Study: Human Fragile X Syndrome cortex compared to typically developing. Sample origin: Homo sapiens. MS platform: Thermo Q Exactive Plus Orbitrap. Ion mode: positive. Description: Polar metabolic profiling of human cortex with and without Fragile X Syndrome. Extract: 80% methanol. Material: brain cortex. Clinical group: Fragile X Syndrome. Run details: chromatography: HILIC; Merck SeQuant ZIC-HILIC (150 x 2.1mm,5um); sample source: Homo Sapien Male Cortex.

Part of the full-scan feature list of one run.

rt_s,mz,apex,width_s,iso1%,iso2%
219,233.150,4.2e5,51,-,-
219,154.061,1.1e5,31,-,-
219,215.094,6.1e4,71,-,-
219,140.071,5.3e4,48,-,-
219,226.180,4.0e4,13,-,-
221,377.145,3.2e5,32,-,-
221,142.086,3.0e5,35,-,-
221,185.092,9.3e4,28,-,-
221,194.048,9.3e4,35,-,-
221,180.102,5.6e4,46,-,-
221,206.118,4.3e4,42,-,-
221,225.196,4.2e4,15,-,-
221,134.071,3.8e4,28,-,-
221,323.106,3.6e4,7,-,-
222,284.197,2.0e5,103,-,-
222,237.164,1.4e5,127,-,-
222,294.145,1.1e5,49,-,-
222,241.105,8.5e4,23,-,-
222,919.491,5.8e4,39,-,-
224,119.086,5.0e5,22,-,-
224,134.060,1.9e5,20,-,-
224,212.085,9.9e4,39,-,-
224,183.102,5.4e4,57,-,-
224,253.216,4.9e4,41,-,-
224,171.142,4.1e4,23,-,-
224,334.143,3.4e4,25,-,-
225,230.248,3.9e5,49,-,-
225,326.207,1.4e5,68,-,-
225,124.039,1.2e5,32,-,-
225,221.096,8.2e4,51,-,-
225,399.127,6.8e4,28,-,-
225,122.027,5.7e4,13,-,-
225,122.072,5.6e4,57,-,-
225,123.092,4.4e4,15,-,-
225,143.082,4.2e4,32,-,-
225,156.050,3.8e4,13,-,-
225,198.113,3.4e4,9,-,-
227,72.081,4.2e5,33,-,-
227,215.103,1.4e5,41,-,-
227,166.098,5.0e4,30,-,-
227,252.049,4.4e4,16,-,-
228,114.092,6.1e5,13,-,-
228,103.956,3.3e5,9,-,-
228,224.914,3.2e5,9,-,-
228,226.913,2.2e5,12,-,-
228,241.093,9.2e4,25,-,-
228,125.082,4.6e4,22,-,-
228,212.109,4.5e4,20,-,-
230,240.102,3.5e5,30,-,-
230,105.954,1.8e5,13,-,-
230,85.077,1.0e5,23,-,-
230,261.121,9.1e4,49,-,-
230,383.217,8.3e4,57,-,-
230,146.060,7.6e4,35,-,-
230,276.126,5.7e4,58,-,-
230,118.082,5.0e4,54,-,-
230,420.331,4.4e4,55,-,-
230,137.071,4.2e4,16,-,-
230,187.144,3.7e4,28,-,-
231,150.055,6.0e5,20,-,-
231,168.066,4.3e5,23,10,-
231,253.118,2.5e5,57,-,-
231,231.251,8.4e4,51,-,-
231,283.104,8.2e4,32,-,-
231,224.066,6.1e4,13,-,-
231,105.070,5.8e4,54,-,-
231,264.144,5.6e4,25,-,-
231,178.133,3.9e4,10,-,-
231,343.295,3.5e4,28,-,-
232,188.071,4.8e5,26,16,-
232,423.260,2.6e5,123,-,-
232,312.130,2.3e5,29,-,-
232,236.073,6.0e4,23,-,-
232,289.139,5.0e4,35,-,-
232,136.084,4.1e4,15,-,-
232,136.087,4.0e4,20,-,-
232,182.009,4.0e4,19,-,-
232,955.990,3.3e4,13,-,-
234,180.088,1.5e5,23,-,-
234,235.075,5.3e4,44,-,-
234,190.033,5.1e4,23,-,-
235,286.176,1.4e5,74,-,-
235,156.998,8.7e4,20,-,-
235,120.066,5.6e4,17,-,-
237,91.055,3.9e5,9,-,-
237,115.123,3.6e5,61,-,-
237,558.561,3.0e5,6,-,-
237,242.113,1.3e5,45,-,-
237,189.041,1.1e5,20,-,-
237,229.170,8.7e4,7,-,-
237,214.107,5.5e4,16,-,-
237,251.054,3.6e4,9,-,-
238,134.021,1.5e5,16,-,-
238,172.133,7.7e4,78,-,-
238,290.171,6.7e4,59,-,-
238,162.058,6.6e4,51,-,-
238,183.149,6.5e4,62,-,-
238,257.149,4.5e4,16,-,-
238,171.109,3.9e4,16,-,-
238,242.150,3.4e4,12,-,-
240,150.113,4.7e5,26,-,-
240,190.127,9.0e4,36,-,-
240,171.185,6.2e4,26,-,-
240,180.069,5.4e4,10,-,-
240,211.105,5.2e4,23,-,-
240,245.165,4.7e4,12,-,-
241,254.102,1.3e5,32,-,-
241,83.086,7.4e4,68,-,-
241,191.164,6.7e4,22,-,-
241,663.452,6.7e4,9,-,-
241,164.092,5.8e4,25,-,-
241,120.089,5.0e4,59,-,-
241,244.189,4.9e4,7,-,-
243,241.180,8.6e4,77,-,-
244,222.116,8.1e4,32,-,-
244,193.095,8.0e4,46,-,-
244,105.074,6.1e4,70,-,-
244,140.107,5.9e4,13,-,-
244,199.169,5.1e4,57,-,-
244,116.062,5.0e4,32,-,-
245,194.085,5.8e5,74,-,-
245,72.081,5.0e5,16,-,-
245,114.128,2.9e5,10,-,-
245,125.071,2.7e5,32,-,-
245,269.101,1.6e5,19,-,-
245,128.107,1.1e5,39,-,-
245,270.109,8.9e4,22,-,-
245,280.129,6.8e4,59,-,-
245,114.038,6.7e4,56,-,-
245,130.123,6.1e4,30,-,-
245,372.077,5.9e4,22,-,-
245,251.106,5.2e4,9,-,-
247,74.072,3.4e5,14,-,-
247,289.033,3.4e5,20,-,-
247,168.069,2.2e5,10,-,-
247,177.991,2.0e5,33,-,-
247,295.069,8.2e4,23,-,-
247,479.192,7.7e4,32,-,-
247,492.169,7.4e4,14,-,-
247,126.092,7.1e4,74,-,-
247,193.122,6.0e4,75,-,-
247,246.134,4.9e4,57,-,-
247,383.228,4.9e4,17,-,-
247,320.181,4.8e4,54,-,-
247,433.247,3.5e4,10,-,-
248,213.106,5.9e5,49,-,-
248,187.108,2.8e5,39,-,-
248,220.127,2.6e5,39,-,-
248,236.091,1.0e5,27,-,-
248,228.104,8.2e4,30,-,-
248,355.050,6.7e4,9,-,-
248,298.115,6.0e4,22,-,-
248,180.102,5.1e4,6,-,-
248,316.161,5.0e4,13,-,-
248,179.130,4.7e4,9,-,-
250,90.092,4.7e5,10,-,-
250,75.100,3.4e5,13,-,-
250,172.112,3.4e5,19,-,-
250,169.097,2.9e5,22,18,-
250,115.087,2.5e5,9,-,-
250,129.048,1.7e5,10,-,-
250,99.092,1.7e5,9,-,-
250,183.095,1.3e5,17,-,-
250,109.076,1.1e5,64,-,-
250,108.081,1.0e5,20,-,-
250,498.205,9.9e4,25,-,-
250,188.092,8.8e4,48,-,-
250,220.136,8.7e4,30,-,-
250,138.043,8.5e4,19,-,-
250,316.284,8.3e4,145,-,-
250,98.024,7.2e4,13,-,-
250,513.219,7.2e4,16,-,-
250,343.197,7.0e4,54,-,-
250,405.180,5.5e4,27,-,-
250,261.164,5.5e4,38,-,-
250,158.165,5.4e4,19,-,-
250,291.172,5.1e4,12,-,-
250,123.092,5.0e4,10,-,-
251,119.049,1.0e5,74,-,-
251,369.149,8.8e4,35,-,-
251,233.067,8.1e4,20,-,-
251,175.131,6.8e4,23,-,-
251,272.160,5.3e4,9,-,-
253,176.038,4.7e5,32,-,-
253,112.051,2.7e5,22,-,-
253,296.135,1.8e5,17,-,-
253,134.010,1.1e5,23,-,-
253,289.121,9.2e4,69,-,-
253,196.133,8.1e4,52,-,-
253,252.074,4.6e4,14,-,-
253,154.123,4.5e4,10,-,-
253,247.117,4.5e4,16,-,-
253,86.990,4.4e4,12,-,-
254,220.109,3.6e5,33,-,-
254,88.019,2.0e5,9,-,-
254,245.118,1.3e5,37,-,-
254,240.086,1.2e5,19,-,-
254,257.099,1.2e5,9,-,-
254,277.199,1.0e5,81,-,-
254,212.085,9.3e4,17,-,-
